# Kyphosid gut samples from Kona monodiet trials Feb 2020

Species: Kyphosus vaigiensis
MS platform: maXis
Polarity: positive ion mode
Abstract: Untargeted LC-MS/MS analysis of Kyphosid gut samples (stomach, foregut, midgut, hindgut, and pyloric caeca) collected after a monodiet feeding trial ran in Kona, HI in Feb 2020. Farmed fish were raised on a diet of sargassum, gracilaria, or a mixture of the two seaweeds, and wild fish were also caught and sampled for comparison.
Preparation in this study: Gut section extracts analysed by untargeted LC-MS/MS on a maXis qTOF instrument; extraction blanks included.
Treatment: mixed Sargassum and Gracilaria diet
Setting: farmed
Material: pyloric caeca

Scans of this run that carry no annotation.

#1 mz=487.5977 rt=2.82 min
HIGH [>50%]	136.0614; 152.0567
MID [15-50%]	216.0865
LOW [<15%]	112.0529; 137.0618

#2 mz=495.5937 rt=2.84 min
HIGH [>50%]	136.0612; 152.0571
LOW [<15%]	81.0338; 112.0493; 135.0299; 137.0626; 216.0921; 232.0839; 386.0009

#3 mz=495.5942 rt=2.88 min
HIGH [>50%]	136.0625; 152.0565
MID [15-50%]	216.0891
LOW [<15%]	81.0347; 112.0505; 135.0309; 153.0582; 217.0896

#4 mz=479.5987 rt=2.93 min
HIGH [>50%]	136.0617
MID [15-50%]	216.0882
LOW [<15%]	81.0347; 112.0525; 137.0624; 152.0560; 217.0879

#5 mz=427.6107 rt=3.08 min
HIGH [>50%]	136.0622
MID [15-50%]	112.0518; 152.0568
LOW [<15%]	81.0349; 104.0538; 115.0883; 127.0510; 129.1030; 137.0609; 185.0939; 188.0673; 192.0737; 196.0612; 213.0886; 216.0875; 232.0992

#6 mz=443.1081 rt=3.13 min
HIGH [>50%]	136.0618; 152.0568
LOW [<15%]	81.0341; 129.1020; 135.0301; 137.0633; 153.0407; 153.0595; 161.0620; 216.0864

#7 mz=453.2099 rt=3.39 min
HIGH [>50%]	120.0809; 177.1017
MID [15-50%]	175.1195; 255.1453
LOW [<15%]	121.0847; 129.0662; 129.1034; 136.0737; 140.0827; 158.0943; 173.0547; 178.1068; 205.0970; 212.1032; 256.1497; 272.1705; 288.0822; 343.2070

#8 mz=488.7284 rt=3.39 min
HIGH [>50%]	120.0807
MID [15-50%]	255.1452; 343.2081
LOW [<15%]	121.0841; 129.0658; 173.0551; 175.1193; 177.1022; 191.1181; 205.0964; 212.1399; 256.1467; 272.1716; 276.1331; 288.0832; 344.2114; 359.1211; 458.2371

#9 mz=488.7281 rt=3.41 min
HIGH [>50%]	120.0808
MID [15-50%]	255.1452; 343.2091
LOW [<15%]	121.0840; 129.0663; 140.0824; 158.0920; 173.0551; 175.1188; 177.1022; 191.1171; 205.0965; 272.1722; 276.1346; 288.0833; 344.2128; 359.1201; 458.2364

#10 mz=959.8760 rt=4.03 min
HIGH [>50%]	959.8763
MID [15-50%]	273.0720; 402.1142
LOW [<15%]	129.1031; 158.0457; 217.0853; 245.0770; 259.0919; 270.1463; 346.0879; 374.1173; 403.1175; 531.1541; 618.1865; 683.2313; 772.2538; 773.2623; 894.3382

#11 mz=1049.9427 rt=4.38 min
HIGH [>50%]	245.0764; 416.1294; 529.2139; 600.2500; 671.2881
MID [15-50%]	287.0866; 417.1364; 530.2174; 601.2585; 672.2880; 784.3730; 1049.9430
LOW [<15%]	172.0611; 246.0763; 388.1356; 501.2158; 785.3814; 887.3064

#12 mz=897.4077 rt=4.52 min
HIGH [>50%]	245.0766; 416.1303; 529.2141; 600.2518; 671.2880
MID [15-50%]	172.0605; 287.0876; 417.1333; 530.2172; 601.2543; 672.2924; 784.3719; 811.3073
LOW [<15%]	250.1209; 388.1346; 582.2391; 696.2803; 883.4418

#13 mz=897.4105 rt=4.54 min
HIGH [>50%]	245.0762; 416.1304; 529.2134; 600.2527
MID [15-50%]	172.0601; 287.0872; 417.1345; 530.2186; 601.2540; 671.2870; 672.2913; 696.2800; 784.3701; 811.3060
LOW [<15%]	250.1219; 388.1362; 438.1837; 582.2401

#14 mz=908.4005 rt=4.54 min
HIGH [>50%]	908.4016
MID [15-50%]	172.0611; 245.0757; 287.0865; 416.1306; 529.2152
LOW [<15%]	86.0976; 120.0816; 215.1394; 217.0827; 250.1235; 388.1344; 417.1329; 530.2186; 600.2496; 671.2808; 696.2791; 764.8597

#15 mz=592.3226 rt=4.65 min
HIGH [>50%]	184.0734
MID [15-50%]	104.1077; 592.3262
LOW [<15%]	185.0746; 476.2411; 556.3002; 557.3077; 574.3107; 575.3172

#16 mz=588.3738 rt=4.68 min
HIGH [>50%]	184.0734; 263.1386
MID [15-50%]	104.1073; 185.1665; 213.1600
LOW [<15%]	86.0976; 130.0658; 136.0738; 166.0859; 183.1489; 214.1629; 258.1102; 264.1420; 376.2224; 476.2420; 556.3096; 558.0178; 574.3124

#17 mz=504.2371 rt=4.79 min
HIGH [>50%]	184.0740
LOW [<15%]	86.0973; 104.1072; 125.0006; 159.0774; 171.1198; 172.1109; 185.0802; 333.0625; 486.2128; 504.2361

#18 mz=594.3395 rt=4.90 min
HIGH [>50%]	184.0732
MID [15-50%]	104.1070
LOW [<15%]	185.0755; 436.2116; 558.3209; 559.3215; 576.3254; 577.3323; 594.3384

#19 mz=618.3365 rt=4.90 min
HIGH [>50%]	184.0731; 540.0066
MID [15-50%]	393.9718; 455.9869; 477.9901; 558.0154
LOW [<15%]	104.1062; 331.9544; 351.9624; 353.9558; 413.9763; 415.9711; 457.9812; 475.9932; 541.0107; 557.2514; 600.3294; 618.3348

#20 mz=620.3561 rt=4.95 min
HIGH [>50%]	540.0054
MID [15-50%]	184.0733; 393.9711; 415.9738; 455.9878; 475.9935; 477.9880; 558.0155
LOW [<15%]	104.1075; 289.9437; 311.9491; 331.9542; 351.9613; 353.9554; 413.9760; 457.9818; 541.0074; 620.3585

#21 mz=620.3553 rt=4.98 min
HIGH [>50%]	540.0050
MID [15-50%]	184.0734; 393.9702; 455.9880; 475.9948; 477.9891; 558.0161
LOW [<15%]	104.1078; 269.9377; 289.9442; 329.9567; 331.9550; 351.9611; 413.9766; 415.9710; 457.9828; 478.9860; 541.0090

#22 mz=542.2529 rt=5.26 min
HIGH [>50%]	542.2521
LOW [<15%]	184.0735; 427.1736; 484.2137

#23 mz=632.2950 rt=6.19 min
HIGH [>50%]	505.2323
MID [15-50%]	104.1071; 146.9812; 506.2366; 564.3037
LOW [<15%]	86.0954; 158.0822; 359.2563; 361.2718; 381.2409; 382.2376; 457.2297; 507.2374; 516.3072; 517.3164; 561.2806; 565.3112

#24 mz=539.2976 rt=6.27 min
HIGH [>50%]	184.0734
MID [15-50%]	104.1074
LOW [<15%]	86.0967; 124.9999; 185.0771; 524.3145

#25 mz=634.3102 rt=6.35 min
HIGH [>50%]	146.9824; 507.2503; 566.3212
MID [15-50%]	361.2733; 383.2582; 508.2509; 567.3239
LOW [<15%]	119.0872; 158.0823; 167.9785; 362.2784; 509.1961; 509.2558; 568.3223; 570.2553; 580.3087

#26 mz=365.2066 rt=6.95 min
HIGH [>50%]	365.2073
MID [15-50%]	253.0822; 347.2593
LOW [<15%]	116.9901; 119.0846; 143.0864; 172.0473; 225.0849; 254.0871; 347.1974; 348.2615

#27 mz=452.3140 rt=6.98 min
HIGH [>50%]	280.3011
MID [15-50%]	281.3049; 298.3091
LOW [<15%]	155.0108; 299.3139; 378.2751; 434.3001; 449.2762; 452.3125

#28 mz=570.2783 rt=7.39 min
HIGH [>50%]	465.2349; 483.2462
MID [15-50%]	184.0728; 466.2388; 484.2491
LOW [<15%]	124.9375; 142.9490; 368.3513; 467.2420; 513.2952; 570.2738

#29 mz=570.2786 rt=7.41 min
HIGH [>50%]	465.2361; 483.2473
MID [15-50%]	184.0733; 466.2377; 484.2499; 570.2794
LOW [<15%]	104.1078; 123.1177; 124.9379; 142.9482; 368.3530; 369.3546; 467.2407; 485.2597; 513.2955

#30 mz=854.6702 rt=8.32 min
HIGH [>50%]	184.0734; 854.6695
LOW [<15%]	185.0773; 200.9518; 310.9272; 375.2300; 376.2257; 378.9174; 678.6431; 679.6394; 696.6456; 851.6837; 852.5502; 852.6606

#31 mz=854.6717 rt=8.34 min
HIGH [>50%]	854.6696
MID [15-50%]	184.0733
LOW [<15%]	282.2835; 308.2964; 375.2310; 678.6427; 679.6399; 696.6513; 787.4340; 852.5474; 852.6505

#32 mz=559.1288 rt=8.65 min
HIGH [>50%]	559.1315
LOW [<15%]	184.8899; 357.0664; 377.2065; 486.4327

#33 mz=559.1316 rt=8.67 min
HIGH [>50%]	559.1324
LOW [<15%]	377.1988; 486.4287

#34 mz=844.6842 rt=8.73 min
HIGH [>50%]	308.2938; 664.6265; 665.6293; 682.6371
MID [15-50%]	184.0730; 290.2841; 326.3061; 646.6116; 662.6445; 663.6487; 680.6562; 683.6380
LOW [<15%]	282.2779; 291.2773; 300.2889; 356.3525; 667.4667; 681.6603

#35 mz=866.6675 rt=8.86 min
HIGH [>50%]	866.6701
MID [15-50%]	864.6899
LOW [<15%]	184.0725; 226.9542; 290.2836; 308.2984; 326.3059; 540.4761; 617.4684; 664.4677; 665.4739; 666.4709; 690.6362; 691.6451; 708.6541; 723.5466; 800.5177; 801.5364

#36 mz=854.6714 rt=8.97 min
HIGH [>50%]	184.0727; 854.6687
LOW [<15%]	146.9843; 185.0764; 668.4716; 678.6436; 723.5396; 851.5377; 852.6569

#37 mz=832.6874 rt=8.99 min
HIGH [>50%]	184.0733; 652.6223
MID [15-50%]	282.2792; 653.6263; 670.6312
LOW [<15%]	185.0775; 186.0781; 264.2685; 265.2536; 283.2849; 300.2903; 370.3719; 634.6141; 635.6185; 654.6317; 671.6373; 672.6401; 829.5521

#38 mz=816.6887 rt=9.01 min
HIGH [>50%]	184.0731; 636.6313; 654.6383
MID [15-50%]	264.2710; 282.2806; 300.2916; 318.3007; 618.6193; 637.6291; 638.6281; 655.6409
LOW [<15%]	185.0743; 265.2533; 283.2827; 290.2853; 291.2888; 354.3748; 619.6202

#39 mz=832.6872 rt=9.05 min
HIGH [>50%]	184.0734; 652.6249
MID [15-50%]	282.2793; 300.2896; 653.6251; 670.6375; 671.6380
LOW [<15%]	185.0756; 186.0810; 264.2690; 283.2822; 318.2996; 370.3692; 634.6157; 635.6199; 650.6062; 654.6409; 829.5535

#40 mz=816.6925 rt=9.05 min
HIGH [>50%]	184.0730; 636.6276; 637.6331; 654.6376
MID [15-50%]	282.2793; 300.2877; 318.3010; 655.6404
LOW [<15%]	264.2664; 290.2863; 291.2851; 319.3071; 354.3728; 355.3704; 615.5787; 618.6176; 638.6345; 656.6343

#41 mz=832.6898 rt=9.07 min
HIGH [>50%]	184.0734; 652.6236
MID [15-50%]	264.2697; 282.2804; 300.2912; 653.6279; 670.6348; 671.6372
LOW [<15%]	185.0767; 186.0790; 283.2819; 301.2933; 370.3664; 412.3723; 634.6181; 635.6112; 654.6294; 829.5431

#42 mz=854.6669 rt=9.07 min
HIGH [>50%]	184.0730; 854.6693
LOW [<15%]	86.0978; 125.0000; 185.0762; 668.4623; 678.6353; 852.6588

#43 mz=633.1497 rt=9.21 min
HIGH [>50%]	633.1509
LOW [<15%]	226.9481; 294.8627; 357.0718

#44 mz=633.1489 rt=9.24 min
HIGH [>50%]	633.1476
LOW [<15%]	158.9663; 329.2468

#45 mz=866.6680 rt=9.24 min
HIGH [>50%]	866.6699
LOW [<15%]	146.9831; 184.0736; 308.2929; 533.2603; 592.2788; 593.2704; 685.4783; 686.4843; 690.6395; 691.6445; 708.6486; 724.5461; 801.5129; 809.4678; 862.6730; 863.6768; 864.6814

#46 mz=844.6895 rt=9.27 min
HIGH [>50%]	184.0733; 308.2960; 664.6255; 682.6343
MID [15-50%]	264.2701; 326.3063; 646.6159; 665.6282; 683.6401
LOW [<15%]	265.2730; 290.2837; 291.2736; 309.2970; 344.3140; 643.6219; 647.6122; 662.6428; 666.6276

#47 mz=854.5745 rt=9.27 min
HIGH [>50%]	184.0734
LOW [<15%]	185.0770; 854.5726

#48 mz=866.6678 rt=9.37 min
HIGH [>50%]	866.6693
MID [15-50%]	863.6779; 864.6886
LOW [<15%]	146.9796; 184.0742; 226.9481; 290.2857; 308.2931; 533.2525; 592.2646; 593.2781; 617.4559; 685.4839; 690.6426; 691.6280; 708.6445; 723.5408; 862.6773

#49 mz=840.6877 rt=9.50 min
HIGH [>50%]	264.2690; 837.6602; 838.6707
MID [15-50%]	184.0736; 252.2675; 265.2713; 282.2812; 308.2943; 642.6188; 643.6235; 660.6251; 661.6321; 664.6232; 665.6266; 682.6365; 836.6592
LOW [<15%]	290.2856; 822.6859

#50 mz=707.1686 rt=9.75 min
HIGH [>50%]	707.1689
LOW [<15%]	184.0722; 184.8893; 185.0752; 225.0606; 301.0615; 357.0727; 361.0270; 704.6174; 705.6214

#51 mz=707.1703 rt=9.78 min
HIGH [>50%]	707.1686
MID [15-50%]	184.0739
LOW [<15%]	704.6149; 705.6196

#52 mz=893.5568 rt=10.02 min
HIGH [>50%]	539.2427
MID [15-50%]	540.2446; 615.2567; 893.5560
LOW [<15%]	541.2456; 616.2628

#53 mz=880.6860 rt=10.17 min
HIGH [>50%]	880.6865
LOW [<15%]	184.0730; 226.9556; 704.6688; 876.6801; 877.6876; 878.6630

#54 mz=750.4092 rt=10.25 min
HIGH [>50%]	709.3813; 710.3833; 711.3796
MID [15-50%]	712.3802
LOW [<15%]	713.3885

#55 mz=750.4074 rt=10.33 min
HIGH [>50%]	709.3801
MID [15-50%]	710.3842; 711.3805
LOW [<15%]	712.3824; 713.3890

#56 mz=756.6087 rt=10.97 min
HIGH [>50%]	688.6222; 689.6249
LOW [<15%]	158.9659; 216.9256; 226.9512; 352.8947; 690.6298; 692.6172; 693.6183

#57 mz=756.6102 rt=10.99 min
HIGH [>50%]	688.6227
MID [15-50%]	689.6248
LOW [<15%]	158.9642; 216.9236; 226.9532; 690.6285

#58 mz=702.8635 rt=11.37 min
HIGH [>50%]	226.9517
MID [15-50%]	158.9635; 362.9246
LOW [<15%]	90.9766; 184.0733; 200.9523; 227.9552; 294.9378; 430.9146; 700.6151

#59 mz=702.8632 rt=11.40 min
HIGH [>50%]	226.9514
MID [15-50%]	158.9643
LOW [<15%]	90.9759; 200.9509; 227.9561; 294.9367; 362.9263; 430.9168; 700.6241

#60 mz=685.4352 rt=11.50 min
HIGH [>50%]	685.4350
LOW [<15%]	226.9511
